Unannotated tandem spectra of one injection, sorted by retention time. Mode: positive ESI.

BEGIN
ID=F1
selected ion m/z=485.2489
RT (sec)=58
(188.0700) 100
(205.0963) 22
(146.0587) 15
(189.0727) 12
(159.0908) 4
(147.0620) 3
END

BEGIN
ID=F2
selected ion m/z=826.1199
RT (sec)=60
(622.0269) 100
(188.0703) 28
(205.0975) 16
(623.0322) 15
(189.0713) 5
(206.0966) 4
(383.0889) 4
(203.0504) 3
END

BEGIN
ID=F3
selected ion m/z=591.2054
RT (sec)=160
(591.2053) 100
(429.1525) 21
(430.1538) 5
(411.1512) 4
END

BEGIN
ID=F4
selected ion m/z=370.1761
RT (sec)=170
(153.1290) 100
(203.0527) 71
(287.1165) 66
(355.1722) 42
END

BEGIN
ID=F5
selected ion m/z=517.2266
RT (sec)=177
(517.2255) 100
(175.1177) 47
(225.1234) 19
(243.1316) 17
(257.1593) 17
(244.1346) 9
(158.0891) 9
(86.0953) 8
(213.1583) 7
END

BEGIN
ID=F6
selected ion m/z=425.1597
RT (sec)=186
(425.1636) 100
(271.1194) 46
(361.2026) 21
(272.1213) 8
(362.2063) 7
(304.1675) 6
(204.0385) 3
(160.0726) 2
(368.1284) 2
(305.1719) 1
(239.1306) 1
END

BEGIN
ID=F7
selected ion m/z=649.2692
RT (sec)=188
(649.2690) 100
(373.1838) 50
(374.1850) 8
(371.1671) 6
(301.0694) 3
(369.1554) 3
END

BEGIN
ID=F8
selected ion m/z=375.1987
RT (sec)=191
(375.1982) 100
(373.1855) 16
END

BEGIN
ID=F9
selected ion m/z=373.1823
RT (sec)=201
(373.1819) 100
(185.0932) 69
(184.0858) 30
(157.0755) 26
(186.0992) 16
(124.0860) 11
(158.0802) 9
(169.0750) 8
(188.0811) 7
(137.0602) 7
(193.1217) 7
(216.0717) 7
(156.0670) 6
(199.0725) 6
END

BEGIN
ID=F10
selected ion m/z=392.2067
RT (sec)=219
(167.0332) 100
(152.0690) 96
(137.0575) 37
(178.0855) 15
(153.0749) 12
(168.0375) 8
(163.0743) 8
(238.1398) 8
(157.0475) 6
(149.0629) 5
(133.0621) 4
(138.0599) 4
(169.0364) 4
(166.0857) 4
END

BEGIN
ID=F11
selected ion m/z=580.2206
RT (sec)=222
(107.0486) 100
(187.1121) 48
(133.0633) 34
(147.0798) 23
(188.1126) 10
(279.1385) 10
(179.0535) 8
(281.1525) 8
(173.0943) 6
(145.0625) 5
(159.0808) 5
(108.0520) 5
(161.0952) 4
(121.0639) 4
END

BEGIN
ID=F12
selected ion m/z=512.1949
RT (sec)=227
(137.0590) 100
(185.0254) 55
(211.0405) 35
(209.0245) 32
(197.0265) 26
(225.0564) 25
(179.0159) 20
(387.1227) 19
(389.1418) 17
(153.0518) 17
(163.0750) 14
(217.1223) 13
(177.0916) 13
(199.0423) 13
END

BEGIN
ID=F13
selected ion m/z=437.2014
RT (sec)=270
(437.2009) 100
(368.1295) 65
(283.1544) 38
(304.1685) 29
(369.1350) 20
(153.0535) 15
(179.0685) 9
(305.1688) 7
(193.0872) 6
(373.2407) 5
END

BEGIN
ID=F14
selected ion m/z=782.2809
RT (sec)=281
(145.0599) 100
(137.0588) 24
(653.2361) 19
(387.1245) 15
(782.2857) 14
(274.1017) 13
(593.2213) 10
(163.0752) 10
(211.0422) 9
(707.2482) 9
(209.0236) 8
(447.1476) 7
(533.1940) 7
(177.0278) 7
END

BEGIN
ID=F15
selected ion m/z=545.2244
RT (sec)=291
(137.0589) 100
(545.2209) 86
(163.0744) 56
(261.1836) 51
(177.0900) 35
(476.1487) 22
(127.0369) 13
(138.0629) 11
(262.1865) 10
(477.1596) 10
(164.0786) 9
(159.0303) 8
(131.0479) 7
(145.0606) 7
END

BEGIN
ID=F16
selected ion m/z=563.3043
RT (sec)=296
(563.3045) 100
(561.2892) 31
(407.1539) 7
(435.1792) 5
(479.2145) 5
(339.1832) 4
(477.1912) 3
(475.2160) 3
(408.1571) 2
(499.3392) 2
(436.1858) 2
(294.1850) 2
(267.1274) 2
(393.1320) 2
END

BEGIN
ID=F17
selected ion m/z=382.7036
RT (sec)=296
(198.1017) 100
(214.0965) 76
(200.1169) 24
(204.0411) 15
(199.1066) 13
(215.0993) 12
(319.1671) 8
(262.0631) 8
(124.0860) 7
(186.0314) 4
END

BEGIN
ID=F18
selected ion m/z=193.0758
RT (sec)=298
(96.0693) 100
(123.0776) 94
(95.0608) 54
(135.0431) 23
END

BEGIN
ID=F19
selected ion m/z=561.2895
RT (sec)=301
(561.2894) 100
(461.2010) 11
(137.0588) 8
(261.1841) 4
(163.0730) 4
(462.2054) 4
(407.1556) 3
(497.3290) 2
(559.2729) 2
(321.1740) 2
(276.1736) 2
(177.0906) 2
(419.1558) 2
(393.1384) 1
END

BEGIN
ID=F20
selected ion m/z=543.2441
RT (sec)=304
(137.0582) 100
(163.0740) 95
(131.0490) 31
(177.0907) 29
(277.1795) 23
(151.0753) 22
(138.0633) 8
(145.0616) 8
(259.1679) 8
(179.0690) 7
(164.0762) 7
(99.0829) 6
(175.0734) 5
(127.0371) 5
END

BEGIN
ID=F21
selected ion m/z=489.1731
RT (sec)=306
(179.0699) 100
(153.0532) 79
(193.0851) 21
(147.0433) 15
(489.1686) 11
(373.1625) 10
(167.0690) 9
(233.1169) 9
(154.0578) 6
(137.0597) 5
(173.0590) 5
(486.1769) 4
(180.0721) 4
(373.0882) 4
END

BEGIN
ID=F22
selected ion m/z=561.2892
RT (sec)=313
(561.2891) 100
(321.1710) 21
(221.1172) 15
(407.1549) 6
(492.2213) 4
(322.1743) 4
(475.2161) 3
(337.1710) 3
(222.1227) 2
(408.1597) 2
(253.1084) 2
(476.2294) 2
(409.1574) 1
(559.2872) 1
END

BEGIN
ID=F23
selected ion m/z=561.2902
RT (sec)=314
(561.2898) 100
(339.1822) 49
(221.1185) 19
(337.1647) 19
(321.1711) 13
(234.1291) 8
(493.2249) 7
(338.1709) 7
(407.1534) 6
(340.1840) 5
(559.2739) 5
(222.1269) 5
(253.1062) 4
(408.1581) 4
END

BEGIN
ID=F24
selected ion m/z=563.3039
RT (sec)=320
(563.3037) 100
(561.2875) 65
(494.2323) 14
(560.2792) 5
(407.1502) 5
(495.2337) 5
(337.1609) 3
(321.1707) 3
(421.1617) 3
(497.3291) 3
(322.1785) 3
(221.1191) 2
(236.1454) 2
(477.1934) 2
END

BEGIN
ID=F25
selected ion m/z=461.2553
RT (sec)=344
(137.0587) 100
(251.0582) 47
(269.0686) 47
(314.1631) 17
(214.0746) 12
(233.0479) 11
(194.0594) 10
(264.1196) 9
(138.0624) 8
(314.6654) 7
(252.0614) 7
(244.1035) 6
(270.0719) 6
(287.0811) 5
END

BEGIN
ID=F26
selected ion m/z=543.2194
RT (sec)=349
(543.2195) 100
(167.0697) 46
(483.1992) 35
(423.1783) 31
(193.0859) 19
(484.2019) 13
(137.0580) 12
(424.1803) 12
(317.1325) 9
(215.1054) 8
(189.0519) 8
(319.1587) 6
(133.0636) 5
(247.1322) 5
END

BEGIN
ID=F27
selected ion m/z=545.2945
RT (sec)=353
(545.2947) 100
(461.2003) 14
(462.2033) 4
(407.1531) 3
(276.1736) 3
(321.1725) 3
(481.3326) 2
(419.1534) 2
(393.1390) 2
(200.1426) 1
(433.1681) 1
(463.2025) 1
(475.2182) 1
(408.1582) 1
END

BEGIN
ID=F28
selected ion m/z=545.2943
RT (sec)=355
(545.2940) 100
(461.2002) 17
(462.2049) 6
(407.1542) 5
(321.1728) 4
(276.1735) 4
(200.1424) 3
(419.1519) 3
(481.3329) 3
(393.1378) 2
(433.1695) 2
(137.0583) 2
(543.2765) 1
(408.1605) 1
END

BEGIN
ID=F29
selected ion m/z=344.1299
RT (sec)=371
(124.0863) 100
(204.0433) 44
(217.1093) 43
(161.0454) 26
(130.0639) 24
(143.0721) 19
(123.0783) 18
(186.0323) 12
(224.1408) 10
(125.0891) 9
(218.1121) 7
(222.1268) 7
(144.0753) 7
(122.0703) 6
END

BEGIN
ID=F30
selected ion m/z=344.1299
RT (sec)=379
(124.0865) 100
(203.0930) 66
(144.0800) 53
(175.0615) 40
(204.0423) 39
(123.0784) 15
(186.0312) 9
(122.0715) 9
(208.1108) 9
(160.0742) 9
(329.1057) 9
(204.0960) 8
(172.1091) 8
(176.0650) 8
END

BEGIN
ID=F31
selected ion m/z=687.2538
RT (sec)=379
(500.2117) 100
(501.2137) 33
(293.1766) 14
(436.2487) 11
(687.2561) 10
(516.2075) 9
(502.2158) 8
(144.0803) 8
(279.1575) 7
(294.1811) 7
(459.1842) 6
(395.2246) 6
(329.1039) 4
(437.2545) 4
END

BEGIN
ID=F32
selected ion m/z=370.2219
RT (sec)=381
(137.0580) 100
(163.0756) 40
(268.2621) 30
(131.0477) 18
(233.1493) 16
(177.0912) 12
(138.0622) 10
(145.0624) 8
(164.0791) 6
(269.2636) 5
(132.0536) 5
END

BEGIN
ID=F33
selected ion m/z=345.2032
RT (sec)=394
(137.0587) 100
(345.2037) 73
(251.0587) 45
(269.0692) 27
(138.0620) 26
(252.0629) 19
(270.0732) 16
(272.0568) 8
(122.0387) 8
(233.0487) 7
(287.0778) 7
(215.0220) 6
(273.0586) 4
(133.0152) 4
END

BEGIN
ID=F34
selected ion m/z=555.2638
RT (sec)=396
(361.1687) 100
(176.1425) 96
(240.1044) 77
(555.2632) 57
(192.1377) 47
(204.0430) 36
(124.0859) 27
(362.1717) 22
(298.1429) 22
(137.0588) 18
(297.2070) 15
(212.0824) 12
(368.2223) 12
(384.2165) 12
END

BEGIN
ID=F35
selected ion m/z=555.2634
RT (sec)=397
(176.1420) 100
(361.1688) 99
(240.1049) 77
(192.1383) 62
(555.2654) 42
(204.0428) 36
(124.0858) 33
(137.0585) 24
(362.1710) 24
(298.1413) 23
(297.2053) 15
(212.0834) 13
(368.2231) 13
(241.1080) 11
END

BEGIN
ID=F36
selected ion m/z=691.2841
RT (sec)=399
(413.2003) 100
(279.0895) 41
(357.1377) 26
(414.2024) 23
(375.2114) 14
(135.1170) 13
(331.1153) 9
(319.1207) 9
(691.2787) 9
(290.1175) 8
(280.0936) 7
(204.0416) 6
(358.1418) 6
(124.0857) 6
END

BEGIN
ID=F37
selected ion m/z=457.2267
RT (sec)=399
(288.1951) 100
(304.1898) 82
(124.0864) 29
(273.2081) 26
(226.1575) 25
(204.0423) 22
(212.1424) 21
(289.1996) 20
(274.2143) 14
(413.2013) 14
(336.1625) 13
(305.1949) 12
(227.1636) 12
(135.1157) 11
END

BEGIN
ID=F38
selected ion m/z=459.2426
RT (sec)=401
(288.1950) 100
(304.1905) 80
(459.2427) 62
(273.2077) 24
(124.0862) 23
(226.1579) 23
(212.1425) 23
(289.1979) 22
(204.0426) 18
(227.1642) 16
(305.1940) 14
(243.1245) 14
(274.2145) 11
(272.2013) 9
END

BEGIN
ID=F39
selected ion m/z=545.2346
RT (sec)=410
(329.0988) 100
(545.2360) 91
(137.0571) 19
(330.1019) 15
(159.0416) 12
(391.1031) 12
(184.0747) 10
(311.0864) 7
(179.0721) 6
(305.1686) 6
(483.2429) 4
(343.1898) 4
END

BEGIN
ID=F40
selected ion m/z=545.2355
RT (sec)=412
(545.2361) 100
(305.1721) 35
(219.0621) 13
(306.1718) 13
(375.0690) 12
(179.0681) 10
(367.1742) 10
(329.0980) 9
(184.0707) 8
(153.0570) 7
(319.0744) 7
(153.0126) 6
(349.1618) 4
(193.0887) 4
END

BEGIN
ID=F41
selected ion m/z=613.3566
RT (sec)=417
(613.3578) 100
(475.2163) 10
(461.2043) 7
(611.3484) 6
(476.2177) 4
(321.1757) 2
(462.2004) 2
(407.1556) 1
(290.1875) 1
(529.2612) 1
(420.1664) 1
(393.1425) 1
(408.1592) 1
(549.3973) 1
END

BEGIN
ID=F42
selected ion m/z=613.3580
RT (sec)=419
(613.3572) 100
(461.1984) 12
(475.2166) 9
(611.3394) 5
(476.2177) 3
(321.1717) 3
(407.1475) 3
(462.2064) 2
(419.1503) 2
(549.3983) 2
(477.2129) 1
(393.1368) 1
(276.1724) 1
(137.0596) 1
END

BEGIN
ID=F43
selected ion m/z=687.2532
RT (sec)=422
(500.2110) 100
(501.2148) 33
(687.2530) 21
(436.2492) 20
(502.2180) 10
(437.2517) 9
(459.1862) 6
(516.2027) 5
(395.2237) 4
(441.1759) 4
(517.2106) 3
END

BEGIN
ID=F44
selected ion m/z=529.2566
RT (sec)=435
(529.2573) 100
(281.1155) 11
(167.0708) 9
(123.0444) 9
(309.1096) 6
(149.0591) 5
(193.0854) 3
END

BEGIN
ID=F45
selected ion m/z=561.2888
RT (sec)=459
(341.1069) 100
(561.2873) 47
(533.2935) 29
(342.1083) 23
(355.1250) 17
(204.0441) 14
(277.1438) 8
(238.1566) 6
(423.1763) 6
(278.1496) 5
(534.2930) 5
(329.1122) 5
(189.1618) 5
(545.2962) 4
END

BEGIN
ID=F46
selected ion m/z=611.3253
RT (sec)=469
(417.2317) 100
(232.2053) 67
(611.3265) 54
(296.1666) 42
(248.2007) 27
(418.2356) 23
(204.0431) 19
(137.0595) 16
(124.0870) 16
(298.1450) 13
(233.2097) 11
(353.2690) 10
(297.1712) 10
(193.0839) 7
END

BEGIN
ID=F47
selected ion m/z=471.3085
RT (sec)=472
(471.3096) 100
(337.2064) 4
END

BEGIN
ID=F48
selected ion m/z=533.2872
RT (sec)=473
(533.2873) 100
(531.3872) 53
END

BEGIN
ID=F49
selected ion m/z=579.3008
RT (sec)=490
(146.0956) 100
(331.1219) 62
(579.2981) 31
(427.1819) 20
(332.1258) 20
(267.1617) 16
(95.0481) 15
(240.1359) 15
(304.1002) 13
(177.0802) 12
(204.0432) 11
(210.0595) 11
(145.0883) 10
(124.0874) 10
END

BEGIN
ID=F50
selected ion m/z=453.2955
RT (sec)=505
(137.0589) 100
(163.0745) 34
(317.2492) 20
(177.0914) 18
(138.0625) 12
(164.0769) 8
(131.0480) 7
(159.0796) 6
(145.0685) 5
END

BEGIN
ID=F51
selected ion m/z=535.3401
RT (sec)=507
(317.1720) 100
(535.3409) 89
(316.1629) 65
(396.2256) 55
(137.0589) 43
(159.0405) 34
(239.1023) 27
(397.2304) 26
(435.2486) 18
(177.0892) 13
(395.2175) 12
(318.1757) 12
(436.2569) 10
(365.2107) 10
END

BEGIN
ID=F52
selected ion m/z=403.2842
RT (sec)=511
(137.0588) 100
(163.0740) 38
(131.0486) 24
(233.1545) 9
(177.0914) 9
(138.0629) 8
(145.0641) 6
(201.1259) 5
(135.1160) 4
(159.0807) 4
(132.0510) 4
(103.0553) 3
(151.0748) 3
(107.0856) 3
END

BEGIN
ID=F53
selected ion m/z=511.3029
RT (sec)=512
(511.3016) 100
(451.2855) 26
(137.0594) 8
(452.2823) 5
(509.2948) 3
(453.2885) 3
END

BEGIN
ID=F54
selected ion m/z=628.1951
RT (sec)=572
(355.0692) 100
(223.0627) 71
(299.0613) 69
(285.0079) 48
(359.0285) 36
(356.0712) 35
(225.0453) 24
(371.1029) 20
(300.0602) 18
(357.0691) 17
(301.0600) 15
(281.0507) 12
(287.0120) 12
(286.0075) 12
END

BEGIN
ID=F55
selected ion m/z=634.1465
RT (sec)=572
(634.1508) 100
(357.0700) 15
(300.0598) 8
(223.0571) 8
END

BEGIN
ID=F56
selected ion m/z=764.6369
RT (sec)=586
(184.0725) 100
(764.6403) 21
(577.5186) 18
(185.0756) 15
(762.6221) 10
(761.5803) 7
(578.5229) 6
(500.3925) 5
(186.0779) 4
(502.4099) 4
(498.3806) 4
(576.5038) 4
END

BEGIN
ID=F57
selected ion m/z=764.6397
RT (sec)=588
(184.0722) 100
(764.6397) 20
(185.0754) 15
(762.6238) 9
(577.5176) 8
(761.5859) 7
(578.5229) 5
(576.5095) 4
(186.0765) 4
(502.4088) 4
(500.3947) 3
END

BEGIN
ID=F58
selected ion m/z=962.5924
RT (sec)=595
(962.5894) 100
(681.3466) 7
(683.3591) 5
(682.3514) 2
(684.3727) 2
(799.5338) 2
END

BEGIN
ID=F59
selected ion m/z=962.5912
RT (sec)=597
(962.5911) 100
(772.4702) 15
(184.0704) 14
(367.9254) 14
(905.7485) 13
(413.1983) 11
(960.5057) 10
(773.4542) 10
END

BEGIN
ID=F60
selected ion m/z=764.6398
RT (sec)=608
(184.0727) 100
(764.6415) 28
(185.0756) 15
(762.6204) 11
(761.5887) 9
(500.3956) 6
(502.4096) 5
(577.5175) 5
(186.0757) 4
END

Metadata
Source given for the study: food metagenome
Instrument: maXis
Extract: ethanol
Method: C18 RP-UHPLC, Bruker maXis Impact Q-TOF, positive mode LC-MS/MS
Material: food and beverage
Dataset: Global Foodomics dataset 3500
